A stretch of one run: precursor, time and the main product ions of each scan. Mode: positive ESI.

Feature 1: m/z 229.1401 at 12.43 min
MZ,Abundance
116.941,104
119.973,132
133.977,71
145.952,58
149.066,123
184.886,52
186.976,68
189.105,74
198.909,52
211.119,83
211.969,92
229.142,1000

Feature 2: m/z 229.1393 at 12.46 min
MZ,Abundance
82.947,67
105.947,58
121.973,51
145.957,42
159.054,39
166.987,109
173.096,60
181.962,51
184.887,62
186.981,125
190.093,58
199.893,56
212.097,51
229.139,1000

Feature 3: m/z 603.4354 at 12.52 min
MZ,Abundance
133.103,94
159.120,91
165.126,84
205.194,84
219.214,91
219.862,134
221.159,87
227.100,87
228.993,87
267.237,101
271.035,131
279.231,322
302.288,131
324.198,195
325.202,114
381.678,107
443.142,87
445.116,101
489.398,171
544.373,101
587.505,164
599.459,114
600.293,107
600.467,141
601.440,248
601.480,627
601.533,168
603.431,1000

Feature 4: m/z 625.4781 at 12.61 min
MZ,Abundance
108.075,19
123.052,16
150.093,21
162.905,19
190.906,21
206.127,16
209.134,18
258.141,17
267.132,38
284.812,30
296.903,24
309.183,17
310.201,20
346.252,29
348.252,27
349.281,16
423.769,18
520.586,18
536.721,18
589.406,17
609.457,26
620.342,17
622.026,70
622.493,17
622.956,17
623.304,17
623.459,35
625.477,1000

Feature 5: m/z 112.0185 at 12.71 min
MZ,Abundance
88.006,549
89.002,1000
96.945,122
97.008,732
97.036,116
97.055,67
97.071,73
98.011,274
98.998,134
100.016,732
100.089,274
102.041,140
106.016,567
109.018,622
110.020,238

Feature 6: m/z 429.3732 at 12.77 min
MZ,Abundance
117.957,134
125.030,93
135.077,138
149.119,101
163.112,227
163.150,85
165.089,591
166.088,150
177.089,113
184.891,162
189.122,85
201.127,113
203.092,105
205.130,97
208.885,97
219.136,85
232.069,113
239.093,85
342.739,93
346.794,89
361.135,154
391.179,109
411.361,93
420.677,125
427.229,121
427.304,935
427.343,138
429.376,1000

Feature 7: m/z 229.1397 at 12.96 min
MZ,Abundance
90.973,87
119.974,77
130.088,101
145.956,58
151.112,47
157.983,55
163.967,182
181.983,34
184.890,32
186.978,98
187.984,29
211.116,47
225.861,27
229.140,1000

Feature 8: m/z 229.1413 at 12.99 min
MZ,Abundance
80.951,46
90.977,58
115.962,49
118.966,39
119.972,67
135.971,37
143.989,35
145.955,146
149.042,76
149.070,53
151.104,60
158.965,42
160.973,107
162.906,37
163.965,111
172.096,123
184.888,130
186.979,69
188.974,49
189.113,32
213.111,49
229.139,1000

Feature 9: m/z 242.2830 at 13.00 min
MZ,Abundance
90.976,116
116.972,87
147.872,68
158.962,82
205.001,87
233.894,106
235.765,106
238.889,121
242.281,1000

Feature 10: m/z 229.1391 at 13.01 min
MZ,Abundance
106.107,38
107.962,58
122.103,63
133.978,69
138.896,63
149.072,66
158.967,47
163.967,113
173.097,82
184.884,181
186.981,63
188.895,118
189.110,63
190.106,69
219.027,38
229.140,1000

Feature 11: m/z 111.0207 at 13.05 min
MZ,Abundance
78.997,337
88.003,707
89.002,685
97.014,424
98.002,402
100.015,1000
106.011,435
107.010,326
109.019,511

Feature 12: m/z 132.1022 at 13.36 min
MZ,Abundance
86.097,519
88.008,81
90.976,86
97.010,535
100.015,243
101.011,200
107.011,173
109.019,351
111.020,1000
112.017,622
116.965,76
121.968,200
132.100,681

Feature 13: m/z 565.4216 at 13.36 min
MZ,Abundance
78.978,43
173.094,107
191.107,88
206.891,45
222.041,49
226.963,102
239.125,55
258.159,461
259.159,178
277.175,76
282.279,355
310.312,241
330.251,257
330.765,50
331.257,87
392.902,45
395.277,57
405.372,42
406.374,47
442.679,57
516.329,50
545.489,42
562.145,52
562.333,94
562.418,52
563.381,59
563.416,42
565.421,1000

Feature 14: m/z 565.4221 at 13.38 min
MZ,Abundance
123.113,100
153.048,100
173.093,575
174.094,104
184.118,108
185.890,100
228.865,131
258.157,529
259.164,170
268.129,104
281.299,178
282.281,803
284.283,108
299.303,174
310.310,850
327.333,166
330.257,467
352.811,185
419.335,108
439.350,116
452.284,120
514.369,112
562.385,174
562.477,104
563.361,166
563.399,104
563.441,182
565.419,1000

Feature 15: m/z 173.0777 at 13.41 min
MZ,Abundance
130.063,63
173.078,1000

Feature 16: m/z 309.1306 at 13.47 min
MZ,Abundance
82.944,100
90.980,375
140.905,73
143.064,81
184.893,93
207.095,96
207.130,70
210.083,77
235.108,85
252.870,93
278.102,66
290.134,50
292.053,127
307.157,235
309.131,1000

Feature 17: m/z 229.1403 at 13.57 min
MZ,Abundance
102.967,73
107.966,50
119.975,76
134.965,59
145.955,187
160.114,45
184.897,90
186.982,69
189.111,102
211.122,57
215.056,33
229.138,1000

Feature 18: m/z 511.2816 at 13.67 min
MZ,Abundance
109.098,78
125.070,73
135.005,57
142.937,1000
144.939,49
145.190,49
149.134,62
160.948,96
234.017,55
234.800,49
239.088,73
254.000,60
279.113,49
295.112,57
319.053,65
337.160,47
342.871,86
344.934,47
346.149,49
389.404,68
469.309,68
491.970,47
508.538,49
508.939,60
509.251,81
509.324,143
509.413,109
511.278,477

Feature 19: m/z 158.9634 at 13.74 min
MZ,Abundance
90.977,1000
92.873,39
132.068,50
158.965,164

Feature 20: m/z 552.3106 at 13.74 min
MZ,Abundance
115.963,45
121.056,46
133.082,35
142.939,1000
143.937,40
144.940,163
157.032,46
213.109,35
214.992,40
215.099,72
216.912,46
273.183,38
331.158,75
352.907,42
369.339,38
373.110,59
382.979,45
453.251,64
487.323,43
491.840,38
510.440,54
511.201,59
511.281,574
512.284,141
529.298,61
549.518,38
550.350,45
550.608,77

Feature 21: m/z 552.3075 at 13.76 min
MZ,Abundance
96.090,37
142.938,1000
160.949,91
177.117,45
218.922,57
243.180,45
245.094,48
251.941,34
301.104,34
304.036,48
329.244,112
330.243,94
352.061,30
490.911,50
493.361,64
494.375,50
510.291,41
511.282,843
512.288,269
512.734,36
513.283,32
517.417,55
530.288,41
537.092,45
539.495,45
544.041,34
550.330,37
550.638,169

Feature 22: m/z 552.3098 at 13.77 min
MZ,Abundance
121.099,42
142.938,1000
144.934,95
157.108,60
160.947,50
231.216,28
242.163,27
260.169,39
262.185,31
294.928,27
329.253,31
330.257,85
332.257,28
362.777,30
417.905,34
482.999,27
484.946,35
511.219,60
511.283,936
512.289,156
513.180,32
513.282,95
522.201,27
529.295,141
532.297,27
549.414,48
550.456,75
550.634,58

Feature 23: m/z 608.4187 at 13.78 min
MZ,Abundance
121.104,70
137.095,67
164.921,375
175.148,103
177.083,56
200.893,59
201.085,114
202.893,94
240.878,56
275.151,70
278.223,82
323.828,67
324.198,62
330.258,67
334.129,70
336.688,79
355.063,56
439.185,65
508.362,155
523.223,111
567.299,73
569.242,94
584.319,147
600.868,82
605.378,106
605.426,117
605.541,103
608.423,1000

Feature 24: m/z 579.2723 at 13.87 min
MZ,Abundance
127.047,40
132.988,50
142.941,96
164.834,76
164.921,1000
166.009,38
166.922,46
210.921,160
216.917,38
242.928,35
258.232,53
279.925,40
282.276,33
293.080,35
396.831,36
412.830,30
420.171,58
443.022,36
478.303,40
511.279,58
513.297,35
559.539,33
559.849,35
564.457,53
576.299,33
576.417,98
577.405,46
577.455,33

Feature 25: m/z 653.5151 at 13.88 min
MZ,Abundance
158.967,30
164.918,44
190.131,30
194.128,27
220.104,25
234.134,23
247.166,45
264.846,67
275.177,23
282.855,37
307.259,45
333.953,20
346.249,56
347.249,32
369.351,28
569.254,30
580.645,27
583.405,23
584.865,28
589.555,20
590.458,28
628.432,21
650.456,24
650.613,21
651.215,20
651.449,25
651.496,90
653.511,1000

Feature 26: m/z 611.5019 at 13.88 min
MZ,Abundance
97.102,20
142.942,33
161.134,65
164.920,138
190.905,20
200.898,64
202.893,50
216.928,27
226.874,25
232.210,21
243.863,32
259.085,18
261.132,21
263.121,18
263.159,38
283.280,20
299.239,18
313.241,33
318.837,31
330.246,33
547.529,21
554.232,21
571.219,17
573.514,28
608.492,30
609.350,72
609.480,249
611.502,1000

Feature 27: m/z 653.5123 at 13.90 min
MZ,Abundance
140.126,15
164.922,38
211.167,14
242.871,19
247.164,40
260.871,13
264.843,32
269.993,13
275.160,19
307.252,26
346.153,15
346.242,49
347.255,24
379.759,14
395.736,16
401.225,14
511.278,13
520.871,16
569.258,22
581.216,13
586.510,22
589.461,13
590.481,15
617.231,13
650.594,22
651.496,34
651.567,23
653.514,1000

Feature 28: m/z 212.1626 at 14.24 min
MZ,Abundance
82.943,95
119.063,98
130.085,290
131.088,92
212.166,1000

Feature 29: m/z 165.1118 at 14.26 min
MZ,Abundance
117.982,150
120.084,172
120.976,111
124.085,461
125.082,183
147.091,100
148.087,239
149.076,100
165.114,1000

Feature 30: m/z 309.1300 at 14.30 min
MZ,Abundance
82.945,91
107.967,99
135.000,49
142.890,99
158.962,122
174.956,76
200.126,87
250.909,114
253.120,186
256.146,80
268.028,72
307.152,49
309.128,1000

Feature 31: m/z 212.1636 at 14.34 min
MZ,Abundance
130.086,1000
212.162,900

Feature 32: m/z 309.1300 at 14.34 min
MZ,Abundance
80.946,196
106.950,87
111.117,90
140.980,62
168.097,43
184.197,68
187.097,53
192.149,71
207.068,96
221.075,50
226.173,102
235.092,68
264.127,53
268.290,65
307.173,59
309.131,1000

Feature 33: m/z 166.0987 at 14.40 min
MZ,Abundance
80.954,134
84.045,65
110.094,130
124.086,243
125.086,170
126.113,101
151.005,113
166.098,1000

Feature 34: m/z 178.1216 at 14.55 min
MZ,Abundance
94.065,71
119.050,125
137.108,118
178.125,1000

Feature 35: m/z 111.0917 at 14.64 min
MZ,Abundance
79.003,58
111.091,1000

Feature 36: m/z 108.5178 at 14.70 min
MZ,Abundance
79.000,125
79.943,43
86.005,93
87.005,1000
88.005,113
91.000,78
96.010,370
98.013,482
99.003,136
106.012,113

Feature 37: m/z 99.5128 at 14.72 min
MZ,Abundance
74.937,67
78.000,82
79.001,183
79.997,55
87.004,533
88.005,589
88.029,66
89.002,193
92.947,56
93.000,28
96.010,340
96.955,26
97.010,1000
98.010,234

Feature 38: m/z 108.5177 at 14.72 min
MZ,Abundance
74.938,39
79.001,56
82.999,49
86.006,167
86.944,30
87.005,1000
87.088,52
87.125,27
90.949,32
96.010,372
97.012,128
97.948,40
98.015,244
99.948,103

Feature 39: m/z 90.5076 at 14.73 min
MZ,Abundance
78.001,175
78.999,89
79.021,47
82.997,25
87.005,1000
88.005,501
88.023,94
89.002,55

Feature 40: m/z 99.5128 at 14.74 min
MZ,Abundance
74.878,34
78.004,44
79.002,57
84.986,28
87.005,1000
88.006,501
89.003,122
90.945,27
91.010,23
92.951,28
92.997,23
95.037,24
96.010,335
96.985,24
97.010,617
98.007,160

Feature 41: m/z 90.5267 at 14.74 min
MZ,Abundance
78.000,101
79.001,64
83.997,20
87.005,1000
88.005,274

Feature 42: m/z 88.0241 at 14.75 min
MZ,Abundance
76.999,319
78.002,901
85.008,163
86.007,1000
86.043,170
86.082,277

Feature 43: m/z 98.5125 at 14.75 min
MZ,Abundance
78.000,147
79.001,49
80.999,22
82.999,25
83.999,20
86.006,187
87.005,1000
88.005,137
88.084,25
88.952,24
89.006,25
90.947,51
95.013,22
96.009,356
97.010,231

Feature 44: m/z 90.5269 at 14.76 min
MZ,Abundance
78.000,147
79.020,23
82.999,29
87.005,1000
88.005,102
88.024,35

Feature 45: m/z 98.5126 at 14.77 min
MZ,Abundance
77.001,27
78.000,85
79.001,40
82.997,64
86.009,42
86.961,28
87.005,1000
88.006,159
90.001,21
90.875,21
90.951,62
95.015,69
96.010,547
96.037,36
97.010,152

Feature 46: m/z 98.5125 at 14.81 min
MZ,Abundance
78.000,180
86.008,30
87.005,1000
90.944,35
95.012,30
96.009,535
97.010,126

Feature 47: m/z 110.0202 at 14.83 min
MZ,Abundance
78.000,236
82.997,22
86.007,98
87.005,1000
88.006,29
90.010,30
95.012,36
96.010,347
97.010,40
98.015,84
99.014,304
99.948,81
105.016,30
108.018,35

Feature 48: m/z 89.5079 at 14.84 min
MZ,Abundance
78.000,169
86.007,111
87.005,1000

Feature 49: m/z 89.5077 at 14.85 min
MZ,Abundance
78.000,143
82.998,25
86.007,92
87.005,1000

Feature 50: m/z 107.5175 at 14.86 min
MZ,Abundance
77.000,700
78.001,400
81.999,320
86.007,1000
87.003,270
87.968,170
88.949,240
93.021,670
95.015,290
97.003,300
97.954,530

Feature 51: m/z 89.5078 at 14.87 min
MZ,Abundance
78.000,154
82.998,38
86.008,91
87.005,1000

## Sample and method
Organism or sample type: Mus musculus
Mass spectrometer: maXis
Preparation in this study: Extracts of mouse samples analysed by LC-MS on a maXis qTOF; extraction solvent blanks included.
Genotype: wild type
Model: MUP-uPA
Title: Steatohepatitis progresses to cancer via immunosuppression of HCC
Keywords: HCC, NAFLD, NASH
